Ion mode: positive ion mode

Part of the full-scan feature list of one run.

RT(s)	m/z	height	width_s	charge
522	115.967	2.4e1	6	-
523	169.979	1.9e1	6	-
524	241.883	2.1e1	5	-
524	145.934	2.0e1	5	-
525	111.523	1.9e1	8	-
525	186.959	5.6e1	26	-
525	115.969	2.3e1	4	-
525	274.273	1.1e1	5	-
527	154.996	3.3e1	11	-
527	115.966	2.6e1	23	-
527	158.000	1.6e1	4	-
528	186.962	5.7e1	4	-
528	182.984	3.0e1	9	-
528	137.985	1.1e1	4	-
528	242.885	8.1e0	5	-
529	111.984	2.8e1	7	-
529	112.961	1.6e1	5	-
529	112.519	1.3e1	9	-
530	128.956	5.5e1	5	-
530	111.520	1.6e1	8	-
530	159.969	1.6e1	3	-
530	303.891	1.5e1	8	-
531	185.988	9.1e0	5	-
532	130.003	8.1e0	6	-
532	158.004	1.8e1	12	-
532	143.960	1.8e1	6	-
533	130.018	8.1e0	5	-
533	100.014	9.9e0	8	-
534	112.018	5.9e1	6	-
534	114.973	1.4e1	4	-
534	142.971	1.3e1	4	-
534	101.510	8.1e0	2	-
534	201.011	1.7e1	6	-
535	111.524	1.1e1	5	-
536	126.964	9.1e0	4	-
537	102.093	1.8e1	14	-
538	139.989	2.5e1	3	-
538	155.002	3.0e1	5	-
538	112.958	1.7e1	19	-
539	182.982	2.2e1	4	-
539	112.963	1.6e1	5	-
539	241.889	2.5e1	3	-
541	111.520	2.0e1	9	-
541	258.889	1.7e1	4	-
541	185.979	8.1e0	6	-
541	100.014	1.1e1	5	-
541	165.987	7.1e0	6	-
542	186.964	4.7e1	5	-
542	142.961	9.1e0	5	-
542	153.990	7.1e0	5	-
543	158.001	1.4e1	4	-
543	113.017	1.1e1	7	-
544	102.090	1.8e1	9	-
544	112.520	1.2e1	6	-
544	426.155	1.0e1	5	-
544	130.966	5.2e1	5	-
544	489.111	1.3e1	2	-
544	236.947	8.1e0	4	-
545	369.169	2.2e1	5	-
545	201.007	1.8e1	4	-
545	476.243	1.3e1	5	-
545	792.395	8.1e0	3	-
546	433.245	5.2e1	8	-
546	486.098	4.1e1	5	-
546	425.139	3.5e1	6	-
546	369.179	2.4e1	6	-
546	366.045	2.2e1	4	1
546	156.962	1.0e1	5	-
546	486.107	4.4e1	9	-
546	281.106	2.9e1	8	-
546	487.109	2.5e1	5	-
546	169.978	2.1e1	5	-
546	119.051	1.0e1	4	-
547	267.126	5.9e1	8	-
547	795.353	1.8e1	6	-
547	221.049	1.1e1	5	-
547	110.520	1.0e1	2	-
548	321.045	1.3e1	6	-
548	491.105	9.1e0	5	-
549	110.022	3.3e1	4	-
549	155.975	8.6e0	5	-
551	139.984	2.6e1	4	-
551	143.962	1.7e1	6	-
551	171.994	1.2e1	4	-
552	185.985	1.0e1	4	-
552	111.983	2.8e1	4	-
552	112.516	9.0e0	6	-
553	112.959	1.9e1	7	-
553	100.009	8.1e0	4	-
554	159.972	2.0e1	5	-
554	185.990	1.0e1	5	-
555	114.975	1.1e1	4	-
556	111.987	2.8e1	3	-
556	113.017	1.4e1	7	-
556	140.992	1.4e1	5	-
556	201.018	1.1e1	7	-
557	115.968	2.1e1	7	-
557	213.885	7.1e0	5	-
557	111.520	2.0e1	4	-
558	126.962	8.2e0	3	-
559	139.026	8.1e0	6	-
559	109.023	7.1e0	4	-
560	158.000	1.4e1	4	-
561	112.517	1.2e1	6	-
562	258.888	1.2e1	3	-
562	130.008	7.4e0	5	-
562	176.972	7.1e0	4	-
562	149.957	7.1e0	5	-
563	115.969	2.3e1	2	-
563	126.962	1.0e1	6	-
563	153.984	8.5e0	3	-
564	141.000	9.1e0	3	-
564	144.979	8.1e0	3	-
565	154.996	2.9e1	5	-
565	143.960	2.6e1	5	-
565	139.990	2.8e1	12	-
565	171.995	1.2e1	7	-
566	169.978	1.8e1	4	-
566	114.970	1.5e1	6	-
566	140.992	1.0e1	5	-
567	113.019	1.4e1	4	-
568	100.011	1.3e1	3	-
568	184.988	1.8e1	4	-
569	159.968	1.6e1	9	-
570	113.017	1.3e1	4	-
571	140.996	1.6e1	6	-
571	201.013	1.4e1	5	-
571	142.966	1.3e1	5	-
571	153.980	8.8e0	5	-
572	142.986	1.0e1	3	-
572	169.982	1.6e1	12	-
573	102.093	1.6e1	3	-
573	137.992	1.6e1	2	-
574	112.518	1.2e1	4	-
574	117.962	9.2e0	5	-
575	112.955	1.4e1	5	-
576	137.986	9.8e0	3	-
576	184.982	1.6e1	3	-
577	256.914	8.1e0	5	-
577	102.096	1.5e1	3	-
577	147.968	7.1e0	3	-
578	154.997	2.7e1	7	-
578	182.984	2.4e1	8	-
578	130.969	5.8e1	41	-
579	130.970	5.1e1	5	-
579	158.005	1.7e1	5	-
579	147.972	7.1e0	6	-
580	241.883	1.9e1	4	-
581	169.976	1.6e1	9	-
581	138.980	7.1e0	6	-
582	110.517	8.9e0	6	-
584	115.969	2.4e1	3	-
584	143.960	2.1e1	16	-
584	114.969	7.9e0	7	-
586	154.996	2.9e1	6	-
586	258.900	1.5e1	5	-
586	102.090	1.0e1	7	-
586	113.015	1.6e1	8	-
587	186.958	5.2e1	4	-
587	111.521	2.6e1	8	-
587	112.519	1.2e1	7	-
588	185.992	9.1e0	3	-
588	186.960	5.1e1	15	-
590	139.989	3.3e1	17	-
591	113.020	1.2e1	10	-
592	111.522	2.4e1	5	-
592	184.080	7.1e0	3	-
593	154.997	3.1e1	4	-
593	183.084	2.0e1	6	-
593	145.958	1.6e1	3	-
593	100.011	1.0e1	5	-
594	171.990	1.3e1	5	-
595	138.982	8.1e0	5	-
596	182.986	3.0e1	3	-
596	140.998	1.7e1	4	-
597	245.870	8.1e0	5	-
597	102.095	1.3e1	4	-
599	130.968	4.4e1	27	-
599	101.073	8.9e0	4	-
600	184.988	1.5e1	6	-
601	147.966	1.1e1	4	-
602	111.985	2.6e1	7	-
603	186.964	4.5e1	8	-
603	114.971	1.3e1	10	-
603	241.890	3.5e1	9	1
604	114.974	1.4e1	7	-
604	140.995	1.3e1	4	-
604	100.009	1.0e1	4	-
605	154.993	2.3e1	6	-
605	145.933	1.0e1	5	-
605	184.986	1.9e1	8	-
605	158.005	1.8e1	9	-
605	243.890	1.3e1	5	-
606	139.989	3.2e1	6	-
606	140.960	8.5e0	5	-
607	117.959	1.0e1	4	-
608	143.958	1.7e1	5	-
609	159.966	1.2e1	7	-
609	213.887	8.1e0	4	-
609	186.957	4.4e1	3	-
609	115.971	2.9e1	7	-
610	303.892	8.8e0	3	-
610	112.518	1.4e1	5	-
612	101.070	1.3e1	6	-
612	139.988	3.0e1	5	-
612	113.017	1.1e1	10	-
613	112.516	1.4e1	3	-
613	191.171	9.1e0	4	-
613	337.249	1.4e1	4	-
613	142.975	8.1e0	6	-
614	158.001	9.1e0	5	-
614	140.997	1.5e1	8	-
615	354.269	2.5e1	4	-
615	346.303	1.5e1	6	-
615	159.972	1.4e1	3	-
616	498.327	1.1e1	4	-
616	100.011	9.1e0	10	-
616	176.982	9.1e0	3	-
617	112.520	1.3e1	3	-
617	157.997	1.0e1	4	-
618	154.997	2.3e1	9	-
618	184.990	2.1e1	7	-
618	695.424	1.7e1	4	-
618	128.954	5.0e1	26	-
618	112.960	1.6e1	4	-
619	659.368	4.4e1	9	-
619	699.361	3.8e1	6	-
619	367.155	5.1e1	10	-
619	114.968	1.2e1	6	-
620	497.319	5.0e1	10	-
620	143.963	2.3e1	7	-
620	367.649	1.3e1	8	-
621	731.300	2.8e1	7	-
621	660.374	1.9e1	8	-
621	100.016	8.1e0	6	-
621	130.971	4.0e1	8	-
621	111.987	2.5e1	6	-
621	201.007	1.4e1	4	-
621	145.936	1.2e1	5	-
621	705.367	9.1e0	3	-
622	694.403	4.7e1	9	1
622	732.306	8.1e0	2	-
623	115.965	2.8e1	7	-
623	335.261	2.4e1	5	-
623	139.990	3.3e1	14	-
623	149.947	8.1e0	6	-
624	169.982	1.5e1	5	-
624	113.015	1.3e1	7	-
626	477.304	1.9e1	4	-
626	112.958	1.3e1	4	-
627	476.289	4.9e1	4	-
627	452.255	1.0e1	3	-
627	112.520	1.3e1	6	-
628	115.969	2.6e1	4	-
628	477.276	1.6e1	6	-
629	182.982	2.5e1	5	-
630	476.283	4.6e1	2	-
630	154.998	2.1e1	4	-
630	303.886	1.1e1	4	-
630	112.516	1.9e1	6	-
630	137.986	7.9e0	3	-
630	138.991	7.5e0	3	-
631	169.978	1.2e1	3	-
631	171.994	1.0e1	6	-
631	149.953	7.1e0	4	-
632	185.989	7.1e0	9	-
633	368.297	8.1e0	3	-
633	201.012	8.1e0	3	-
634	699.358	4.8e1	10	-
634	113.016	1.2e1	4	-
635	367.654	1.5e1	6	-
635	497.311	2.6e1	10	-
635	695.395	2.4e1	5	-
635	309.215	1.1e1	4	-
636	731.295	4.7e1	8	-
636	130.969	3.8e1	19	1
636	184.984	2.7e1	12	-
636	143.963	2.8e1	14	-
636	144.984	1.0e1	5	-
637	111.984	2.5e1	4	-
637	515.327	1.7e1	5	-
637	141.000	1.7e1	3	-
637	368.654	1.5e1	4	-
637	243.887	8.1e0	4	-
638	700.359	2.2e1	8	-
638	569.232	1.0e1	3	-
639	154.997	2.7e1	6	-
639	140.956	7.1e0	5	-
640	477.294	3.3e1	5	-
640	146.980	9.1e0	2	-
641	241.890	2.5e1	5	-
641	165.989	9.1e0	7	-
641	184.988	2.7e1	6	-
642	112.961	1.5e1	9	-
642	112.520	1.4e1	9	-
642	182.981	2.9e1	4	-
643	143.959	1.6e1	4	-
643	258.895	1.0e1	5	-
644	492.279	1.6e1	11	-
645	115.965	2.9e1	33	-
645	241.885	2.3e1	4	-
645	117.958	1.3e1	6	-
645	159.972	1.1e1	6	-
645	186.956	4.0e1	4	-
645	158.007	1.3e1	6	-
646	111.519	2.5e1	4	-
646	101.071	9.8e0	5	-
646	182.984	2.0e1	3	-
647	140.997	2.1e1	4	-
648	112.957	1.4e1	7	-
648	201.010	9.8e0	5	-
649	102.094	1.3e1	11	-
649	100.010	1.1e1	4	-
650	130.968	3.5e1	12	-
650	128.953	4.6e1	20	-
650	520.280	2.0e1	3	-
651	128.956	3.7e1	5	-
651	163.996	7.1e0	3	-
652	113.018	1.8e1	20	-
652	111.521	3.0e1	54	-
652	112.520	1.8e1	13	-
652	100.015	8.1e0	5	-
653	169.983	1.4e1	2	-
653	130.007	8.1e0	8	-
655	242.889	8.1e0	4	-
656	101.070	7.7e0	4	-
658	182.984	2.7e1	5	-
658	153.983	1.1e1	4	-
658	102.130	7.1e0	4	-
659	165.994	1.5e1	2	-
660	125.965	7.8e0	9	-
660	111.983	1.8e1	5	-
662	112.516	1.8e1	6	-
662	140.953	9.1e0	4	-
663	184.987	2.5e1	3	-
663	142.998	9.1e0	5	-
663	112.960	1.0e1	5	-
664	241.889	2.1e1	4	-
664	130.007	8.1e0	5	-
664	113.018	1.6e1	4	-
665	158.003	1.2e1	3	-
665	185.988	9.1e0	3	-
665	156.986	1.6e1	4	-
665	114.016	7.1e0	6	-
666	130.967	3.1e1	4	-
667	163.993	7.1e0	6	-
667	139.992	4.2e1	4	-
667	154.994	3.4e1	6	-
667	201.010	1.1e1	4	-
668	334.245	2.8e1	5	-
669	110.017	3.8e1	9	-
669	130.964	2.9e1	3	-
669	494.319	8.1e0	3	-
670	186.961	3.6e1	5	-
670	112.520	1.7e1	7	-
670	165.983	1.5e1	4	-
670	145.957	1.3e1	8	-
671	505.257	3.5e1	9	-
671	128.953	3.3e1	5	-
671	241.887	2.8e1	6	-
671	487.255	2.9e1	5	-
672	182.990	2.6e1	5	-
672	527.232	8.1e0	3	-
673	113.015	1.8e1	10	-
673	258.888	9.1e0	4	-
673	287.633	9.0e0	3	-
673	130.969	3.4e1	10	-
673	112.516	1.6e1	9	-
673	156.982	1.4e1	4	-
674	128.955	3.6e1	10	-
675	139.986	4.0e1	4	-
675	337.273	1.8e1	7	-
675	165.992	1.1e1	6	-
675	154.992	2.2e1	11	-
676	633.217	1.1e1	4	-
676	145.933	1.5e1	3	-
676	158.005	1.5e1	16	-
676	580.301	9.1e0	3	-
676	335.268	7.1e0	4	-
677	287.629	8.1e0	5	-
678	240.101	8.4e0	5	-
678	100.510	4.8e1	53	-
678	542.322	9.1e0	4	-
679	142.993	1.2e1	4	-
680	561.287	1.1e1	5	-
680	579.296	5.9e1	4	-
681	115.967	3.1e1	9	1
681	633.208	2.1e1	6	-
681	112.519	1.9e1	11	-
681	165.990	1.1e1	5	-
682	186.961	3.9e1	7	-
682	241.888	2.4e1	10	-
682	632.193	2.2e1	3	-
682	242.887	9.1e0	4	-
682	145.934	9.6e0	4	-
683	353.273	4.9e1	7	-
683	130.969	2.9e1	4	-
683	497.320	2.0e1	3	-
683	537.303	1.6e1	4	-
683	157.998	1.1e1	4	-
